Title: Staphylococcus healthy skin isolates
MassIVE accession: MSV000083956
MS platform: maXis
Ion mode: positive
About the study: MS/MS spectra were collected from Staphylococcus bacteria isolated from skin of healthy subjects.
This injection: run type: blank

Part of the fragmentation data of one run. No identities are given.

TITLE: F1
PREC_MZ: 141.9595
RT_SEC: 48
Ion m/z	height
89.940	41.9
97.968	89.6
113.964	94.2
131.979	100.0

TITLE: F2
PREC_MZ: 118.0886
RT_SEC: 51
Ion m/z	height
117.108	5.1
118.046	29.8
118.088	100.0

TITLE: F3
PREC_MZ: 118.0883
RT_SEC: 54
Ion m/z	height
100.057	9.9
118.086	100.0

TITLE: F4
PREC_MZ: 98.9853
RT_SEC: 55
Ion m/z	height
98.070	18.4
98.985	100.0
99.046	17.7

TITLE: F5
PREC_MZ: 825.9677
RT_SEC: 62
Ion m/z	height
178.931	7.8
185.953	7.8
233.130	8.1
238.953	10.5
243.902	7.8
245.883	8.1
331.974	6.3
333.057	9.2
336.771	7.2
355.916	14.5
427.880	7.2
437.936	7.8
449.917	7.4
488.987	13.2
514.144	7.6
525.921	8.5
570.061	8.5
583.915	7.4
623.809	10.1
629.770	6.0
673.958	9.8
693.912	6.7
693.974	8.3
694.974	10.1
695.861	6.0
701.341	9.2
821.995	8.3
825.969	100.0

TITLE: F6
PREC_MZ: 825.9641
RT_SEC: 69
Ion m/z	height
219.076	89.4
245.845	55.3
249.918	45.9
259.976	77.6
327.984	34.1
349.777	28.2
356.899	44.7
364.958	41.2
420.654	41.2
448.892	43.5
467.929	100.0
473.924	48.3
481.062	38.8
546.937	63.6
553.898	41.2
579.977	38.8
581.871	47.1
581.932	45.9
582.917	72.9
611.893	63.6
658.035	33.0
660.785	43.5
663.916	34.1
674.932	64.7
693.722	34.1
693.958	41.2
785.895	27.1
789.968	68.2

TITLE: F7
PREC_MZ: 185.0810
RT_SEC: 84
Ion m/z	height
86.099	48.8
114.957	59.5
128.952	51.2
140.106	100.0
148.966	15.5
160.969	33.3
161.977	54.8

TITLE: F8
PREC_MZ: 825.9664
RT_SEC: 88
Ion m/z	height
185.077	11.6
243.906	12.8
267.983	12.2
282.830	12.8
299.934	18.4
314.195	22.5
337.866	14.4
341.726	23.8
351.984	17.2
355.065	11.2
357.906	11.6
358.886	10.6
377.924	10.9
378.806	11.6
390.002	16.9
418.917	12.8
429.962	12.5
447.912	13.4
449.915	16.6
467.941	23.4
533.233	10.9
556.692	10.6
577.979	11.6
644.633	11.9
785.931	11.9
822.018	11.2
823.044	26.6
825.967	100.0

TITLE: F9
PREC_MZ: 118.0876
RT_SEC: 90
Ion m/z	height
90.947	5.5
118.088	100.0

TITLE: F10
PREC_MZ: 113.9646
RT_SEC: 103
Ion m/z	height
97.067	18.9
113.963	100.0

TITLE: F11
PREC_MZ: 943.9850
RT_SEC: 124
Ion m/z	height
201.861	5.3
241.772	5.3
275.734	5.3
347.985	9.4
362.941	13.0
443.279	15.3
466.832	6.2
536.941	9.1
540.652	6.8
542.454	5.3
545.328	5.3
555.880	5.3
557.888	11.8
557.992	9.4
595.397	5.6
600.542	10.6
620.669	10.0
646.915	8.0
658.917	6.2
697.048	8.3
715.633	16.5
750.642	5.3
790.950	10.6
794.208	11.5
835.991	9.4
921.984	10.0
943.984	100.0

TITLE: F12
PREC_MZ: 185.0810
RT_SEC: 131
Ion m/z	height
131.975	51.4
145.108	94.3
148.957	70.0
161.046	25.7
161.977	62.9
162.998	85.7
163.947	100.0
166.084	24.3
166.122	75.7
181.958	60.0
